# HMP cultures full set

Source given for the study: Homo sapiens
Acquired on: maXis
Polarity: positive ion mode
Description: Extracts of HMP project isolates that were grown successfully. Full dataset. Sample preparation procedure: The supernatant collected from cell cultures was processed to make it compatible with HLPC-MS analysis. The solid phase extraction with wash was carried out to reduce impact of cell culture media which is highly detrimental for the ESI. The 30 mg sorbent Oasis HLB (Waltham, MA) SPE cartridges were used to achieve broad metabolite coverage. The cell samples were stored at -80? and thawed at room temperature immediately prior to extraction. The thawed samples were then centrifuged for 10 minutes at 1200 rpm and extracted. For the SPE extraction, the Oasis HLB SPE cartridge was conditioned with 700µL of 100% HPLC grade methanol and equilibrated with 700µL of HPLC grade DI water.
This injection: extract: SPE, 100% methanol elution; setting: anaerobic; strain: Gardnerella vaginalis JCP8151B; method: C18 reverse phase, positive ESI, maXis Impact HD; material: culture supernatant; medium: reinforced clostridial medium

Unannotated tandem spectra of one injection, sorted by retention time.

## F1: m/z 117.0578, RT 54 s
[117.060,1000] / [91.041,142]
[94.038,96]

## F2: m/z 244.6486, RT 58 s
[197.093,1000] / [120.079,445]
[84.080,433] / [198.103,288]
[169.099,226] / [217.132,185]
[129.099,179] / [141.064,141]
[147.109,135] / [115.143,129]
[194.054,125] / [201.101,103]
[197.130,100] / [214.934,100]

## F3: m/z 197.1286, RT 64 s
[197.126,1000] / [120.081,112]
[111.079,88] / [101.943,73]
[122.023,70] / [154.070,68]
[134.989,65] / [134.089,60]
[178.137,60] / [98.094,57]
[150.075,52] / [140.036,47]
[126.122,39] / [157.082,34]

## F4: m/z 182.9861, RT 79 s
[141.959,1000] / [159.972,401]
[86.096,153] / [112.957,148]
[113.962,132] / [123.949,91]
[153.078,89] / [148.976,86]
[177.980,86] / [107.950,81]
[164.092,73] / [100.938,70]
[122.985,70] / [136.099,70]

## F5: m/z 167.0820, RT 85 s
[167.083,1000] / [121.076,434]
[149.067,306] / [84.961,217]
[103.053,163] / [125.986,154]
[122.084,119] / [124.052,95]
[120.083,84] / [139.093,81]
[82.027,79] / [140.118,79]
[148.073,76] / [144.003,73]

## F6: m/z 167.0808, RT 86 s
[167.083,1000] / [121.076,412]
[84.960,323] / [149.074,218]
[139.071,154] / [125.984,127]
[120.079,119] / [102.971,104]
[124.087,102] / [150.039,84]
[104.039,79] / [139.120,67]
[139.980,67] / [108.063,62]

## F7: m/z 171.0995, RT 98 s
[171.100,1000] / [125.989,132]
[114.095,109] / [136.043,82]
[101.977,79] / [152.067,65]
[84.938,56] / [153.133,56]
[129.065,53] / [84.958,47]

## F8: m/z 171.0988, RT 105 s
[171.099,1000] / [126.091,105]
[150.036,90] / [149.940,78]
[110.981,69] / [132.007,66]
[82.067,60] / [93.071,60]
[143.998,57] / [153.001,51]
[139.039,48] / [131.951,42]
[144.068,39]

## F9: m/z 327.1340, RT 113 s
[136.075,1000] / [327.138,620]
[107.048,427] / [116.069,202]
[299.152,197] / [240.997,183]
[166.114,178] / [84.960,169]
[229.103,169] / [173.131,160]
[187.126,141] / [237.026,141]
[147.060,136] / [285.108,136]

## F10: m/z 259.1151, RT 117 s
[259.118,1000] / [86.100,155]
[109.101,131] / [183.232,113]
[225.176,107] / [170.059,95]
[235.131,95] / [243.155,89]
[128.075,77] / [101.103,74]
[119.049,71] / [212.179,68]
[129.106,62] / [211.076,62]

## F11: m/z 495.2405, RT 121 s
[259.117,1000] / [230.113,196]
[260.116,103] / [120.081,79]
[478.230,55] / [155.079,54]
[173.092,53] / [303.092,52]
[231.119,47] / [492.984,47]
[136.083,44] / [201.136,43]
[433.029,34] / [447.180,34]

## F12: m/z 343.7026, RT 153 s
[229.154,1000] / [214.130,374]
[142.097,303] / [156.095,195]
[169.108,194] / [186.134,158]
[112.086,141] / [197.103,94]
[311.183,93] / [120.080,91]
[127.086,86] / [155.081,85]
[230.158,85] / [217.135,55]

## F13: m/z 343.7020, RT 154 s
[229.154,1000] / [142.097,309]
[214.129,283] / [156.093,176]
[169.108,157] / [186.134,118]
[112.086,111] / [311.182,102]
[120.080,93] / [230.158,92]
[127.085,88] / [197.102,81]
[157.107,66] / [155.081,65]

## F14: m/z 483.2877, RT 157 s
[215.139,1000] / [183.151,275]
[86.096,214] / [211.143,166]
[216.141,108] / [308.197,74]
[316.186,74] / [409.245,71]
[417.741,61] / [294.186,52]
[126.053,52] / [120.080,50]
[367.217,48] / [84.044,43]

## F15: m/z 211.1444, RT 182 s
[211.147,1000] / [122.096,181]
[168.101,109] / [111.039,100]
[164.055,97] / [166.166,88]
[113.068,82] / [109.100,76]
[125.097,69] / [174.070,69]
[140.145,63] / [154.065,57]
[155.158,51]

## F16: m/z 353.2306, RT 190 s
[353.230,1000] / [351.214,184]
[87.023,64] / [217.067,64]
[85.010,61] / [337.147,61]
[180.036,59] / [90.998,51]
[208.099,51] / [120.082,49]
[125.095,49] / [196.135,47]
[310.187,45] / [319.656,45]

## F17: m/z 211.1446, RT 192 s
[211.146,1000] / [138.131,198]
[86.090,153] / [154.068,145]
[98.057,139] / [183.155,125]
[123.059,78] / [202.108,72]
[112.959,64] / [127.035,61]
[123.077,59] / [169.017,59]
[208.037,59] / [84.960,56]

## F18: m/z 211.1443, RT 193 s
[211.145,1000] / [86.098,158]
[114.089,72] / [166.066,70]
[138.126,58] / [161.070,58]
[115.096,56] / [140.054,56]
[109.941,53] / [182.104,53]
[183.145,53] / [128.009,49]
[93.071,47] / [127.081,47]

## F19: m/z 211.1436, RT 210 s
[211.146,1000] / [154.071,88]
[183.149,84] / [98.977,68]
[86.097,66] / [174.102,62]
[138.129,58] / [84.961,54]
[190.082,54] / [200.101,54]
[126.037,52] / [114.092,48]
[165.104,48] / [98.058,44]

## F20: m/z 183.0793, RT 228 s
[183.082,1000] / [105.032,638]
[141.958,160] / [155.120,84]
[139.038,72] / [112.959,70]
[139.110,61] / [123.082,50]
[165.099,46] / [96.936,44]
[101.948,44] / [90.944,40]
[178.990,40] / [114.954,38]

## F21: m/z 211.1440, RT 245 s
[211.145,1000] / [86.098,255]
[98.056,62] / [135.087,59]
[183.142,44] / [98.070,42]
[114.094,38] / [138.128,37]
[182.116,37] / [180.097,34]
[184.165,34] / [99.986,30]
[150.137,30] / [187.107,30]

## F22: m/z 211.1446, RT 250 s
[211.147,1000] / [114.092,135]
[98.060,130] / [154.078,118]
[183.148,113] / [170.195,81]
[175.067,79] / [158.015,74]
[156.059,71] / [86.098,69]
[148.969,62] / [128.041,59]
[159.072,59] / [74.934,57]

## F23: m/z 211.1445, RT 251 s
[211.145,1000] / [86.095,134]
[91.058,83] / [166.945,83]
[84.961,76] / [113.133,71]
[194.114,66] / [164.045,63]
[165.960,61] / [183.150,59]
[192.114,59] / [114.092,56]
[127.087,54] / [168.136,54]

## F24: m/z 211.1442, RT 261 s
[211.145,1000] / [114.089,128]
[86.093,84] / [183.147,60]
[193.002,55] / [101.001,52]
[151.092,52] / [194.030,49]
[185.169,45] / [123.117,44]
[131.929,44] / [132.977,42]
[80.949,40] / [96.078,40]

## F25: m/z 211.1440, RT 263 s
[211.145,1000] / [86.095,159]
[114.083,139] / [183.141,136]
[167.152,99] / [148.099,96]
[136.019,93] / [136.994,93]
[185.161,93] / [122.069,86]
[131.930,83] / [193.113,79]
[98.058,73] / [155.130,60]

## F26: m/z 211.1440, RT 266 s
[211.140,1000] / [98.059,286]
[154.070,152] / [87.098,96]
[86.060,87] / [119.014,85]
[83.089,82] / [153.062,79]
[157.173,76] / [155.146,64]
[183.146,64] / [185.164,64]
[85.099,52] / [140.987,47]

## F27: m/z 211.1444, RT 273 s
[211.146,1000] / [195.183,112]
[154.068,104] / [98.063,98]
[114.089,98] / [84.072,92]
[139.131,92] / [152.110,84]
[165.090,78] / [86.097,69]
[129.088,69] / [143.090,66]
[96.079,61] / [84.959,55]

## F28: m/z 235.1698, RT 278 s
[235.172,1000] / [179.107,207]
[157.990,104] / [105.044,100]
[180.113,97] / [174.064,87]
[175.982,87] / [211.985,87]
[218.103,70] / [167.041,67]
[207.091,53] / [217.917,50]

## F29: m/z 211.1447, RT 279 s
[211.148,1000] / [92.049,160]
[107.072,160] / [194.117,160]
[168.921,151] / [187.080,141]
[98.059,109] / [138.128,109]
[121.103,99] / [139.078,99]
[155.080,99] / [180.076,94]
[166.066,85] / [129.936,66]

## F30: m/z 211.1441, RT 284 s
[211.145,1000] / [136.035,152]
[86.097,134] / [159.014,78]
[98.060,75] / [160.023,75]
[84.089,68] / [114.087,68]
[130.931,68] / [136.123,68]
[184.997,65] / [131.925,62]
[195.033,59] / [86.952,56]

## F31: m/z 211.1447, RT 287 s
[211.147,1000] / [183.149,152]
[86.093,124] / [109.062,92]
[153.092,92] / [169.077,69]
[87.098,63] / [100.074,63]
[119.083,60] / [154.074,60]
[98.059,55] / [193.076,55]
[90.125,43] / [197.968,37]

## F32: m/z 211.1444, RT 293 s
[211.147,1000] / [154.071,146]
[183.148,138] / [86.096,102]
[98.067,91] / [142.966,91]
[149.939,91] / [169.140,85]
[100.070,83] / [167.131,80]
[114.091,74] / [155.068,66]
[138.126,61] / [178.093,55]

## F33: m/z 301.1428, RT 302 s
[301.143,1000] / [249.104,126]
[263.246,107] / [299.063,104]
[154.014,101] / [181.060,92]
[253.001,92] / [229.133,89]
[74.932,83] / [237.103,83]
[231.872,77] / [258.261,77]
[245.077,74] / [278.988,68]

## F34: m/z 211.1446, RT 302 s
[211.146,1000] / [114.093,174]
[154.071,122] / [127.087,103]
[129.982,84] / [195.132,84]
[153.072,81] / [102.009,75]
[123.116,72] / [158.946,72]
[125.983,69] / [198.133,69]
[180.928,65] / [194.913,65]

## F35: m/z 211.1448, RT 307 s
[211.145,1000] / [98.061,182]
[114.091,182] / [86.098,179]
[123.082,98] / [154.074,91]
[166.139,84] / [137.072,81]
[157.014,77] / [160.064,77]
[185.074,63] / [184.070,60]
[183.168,56] / [115.094,53]

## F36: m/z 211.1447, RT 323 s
[211.147,1000] / [86.102,127]
[183.017,80] / [173.124,76]
[98.976,73] / [183.150,73]
[183.120,64] / [83.059,57]
[153.002,54] / [116.953,51]
[98.056,45] / [110.078,45]
[171.129,45] / [152.066,41]

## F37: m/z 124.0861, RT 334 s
[124.088,1000] / [84.959,244]
[106.074,159] / [109.023,78]

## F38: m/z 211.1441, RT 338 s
[211.146,1000] / [86.099,233]
[114.091,95] / [167.150,73]
[154.072,66]

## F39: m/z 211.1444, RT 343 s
[211.146,1000] / [183.151,164]
[194.109,126] / [195.092,123]
[200.101,79] / [167.064,76]
[98.057,73] / [154.076,69]
[186.924,66] / [184.155,63]
[138.118,60]

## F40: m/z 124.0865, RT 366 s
[124.085,1000] / [113.961,105]
[116.969,105] / [106.073,52]

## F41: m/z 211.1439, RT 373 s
[211.146,1000] / [183.149,89]
[98.059,86] / [86.094,83]
[94.055,83] / [184.170,68]
[114.094,62] / [139.125,62]
[194.111,56] / [142.999,47]

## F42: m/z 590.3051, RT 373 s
[311.297,1000] / [312.298,255]
[510.342,255] / [590.304,232]
[324.052,59] / [317.667,58]
[97.101,46] / [511.342,43]
[201.084,41] / [456.745,41]
[84.090,39] / [211.149,38]
[587.144,37] / [83.096,36]

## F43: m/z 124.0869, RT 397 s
[124.085,1000] / [106.072,128]
[116.966,73] / [102.953,68]
[108.049,68] / [77.035,65]
[84.052,47] / [81.068,39]

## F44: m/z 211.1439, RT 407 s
[183.147,1000] / [129.096,750]
[136.082,725] / [97.992,700]
[137.129,550] / [147.950,550]
[98.056,450] / [140.071,425]
[130.928,375]

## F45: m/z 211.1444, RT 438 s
[211.146,1000] / [86.097,181]
[98.062,156] / [114.090,114]
[138.139,110] / [178.089,101]
[86.082,80] / [137.090,76]
[140.145,72] / [152.065,55]

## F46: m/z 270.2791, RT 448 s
[270.281,1000] / [179.115,116]
[159.979,89] / [244.028,89]
[83.085,86] / [211.033,86]
[116.952,79] / [227.248,75]
[231.905,68] / [242.169,68]
[95.084,65] / [207.139,45]

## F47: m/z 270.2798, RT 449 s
[270.281,1000] / [252.282,161]
[123.108,142] / [254.150,123]
[185.213,114] / [158.111,109]
[174.990,100] / [212.092,90]
[120.079,81]

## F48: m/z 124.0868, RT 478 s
[124.086,1000] / [123.092,163]

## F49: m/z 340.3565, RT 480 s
[340.361,1000] / [338.344,111]
[321.325,67] / [321.134,50]
[296.370,49] / [85.099,48]
[263.008,41] / [203.053,39]
[265.255,35] / [279.126,35]
[93.069,34] / [179.178,32]
[114.094,31] / [81.073,29]

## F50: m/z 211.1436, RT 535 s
[211.146,1000] / [168.176,266]
[98.069,144] / [195.105,122]
[128.092,108] / [86.098,104]
[151.152,104] / [165.139,104]
[138.124,99] / [193.116,90]
[183.153,77] / [100.069,50]

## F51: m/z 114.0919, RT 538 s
[114.092,1000] / [112.054,49]

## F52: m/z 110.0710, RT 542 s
[110.068,1000] / [88.006,636]
[97.012,372] / [79.000,310]
[98.007,240] / [100.011,233]
[106.016,201] / [97.000,170]

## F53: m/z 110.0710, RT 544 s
[110.073,1000] / [78.998,413]
[97.010,378] / [100.014,371]
[88.001,217] / [79.994,196]
[82.053,182]

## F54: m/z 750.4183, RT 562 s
[709.390,1000] / [711.389,397]
[710.392,387] / [712.387,174]
[693.356,73] / [695.352,67]
[219.097,62] / [331.148,57]
[471.157,57] / [694.360,53]
[713.393,52] / [653.321,37]
[473.152,34] / [147.119,30]

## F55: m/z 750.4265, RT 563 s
[709.398,1000] / [710.399,448]
[711.399,413] / [712.399,214]
[693.366,144] / [219.099,112]
[331.153,83] / [695.369,76]
[694.364,67] / [299.035,49]
[471.162,40] / [237.111,33]

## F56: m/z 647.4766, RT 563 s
[647.476,1000] / [147.120,349]
[347.183,187] / [291.119,160]
[235.062,108] / [441.300,89]
[348.190,59] / [189.175,51]
[161.138,41] / [119.087,36]
[479.279,36] / [591.423,36]
[117.077,32] / [91.059,31]

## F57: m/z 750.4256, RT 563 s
[709.398,1000] / [710.403,477]
[711.397,453] / [712.400,130]
[693.366,113] / [219.100,63]
[695.363,60] / [694.369,54]
[331.152,52] / [191.147,32]

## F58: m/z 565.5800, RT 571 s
[310.319,1000] / [282.287,916]
[565.577,830] / [327.343,449]
[299.316,347] / [309.335,291]
[281.304,271] / [283.290,257]
[311.324,140] / [300.318,83]
[328.350,61] / [563.392,39]
[284.290,32]

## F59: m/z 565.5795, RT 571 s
[565.579,1000] / [310.318,980]
[282.287,909] / [327.345,532]
[299.313,503] / [309.336,272]
[281.300,250] / [311.322,165]
[283.286,154] / [328.349,133]
[300.316,90] / [312.324,52]

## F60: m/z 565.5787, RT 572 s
[565.581,1000] / [282.286,972]
[310.319,805] / [327.345,555]
[299.313,531] / [309.333,286]
[283.290,240] / [311.321,227]
[281.301,226] / [300.316,113]
[328.348,85]
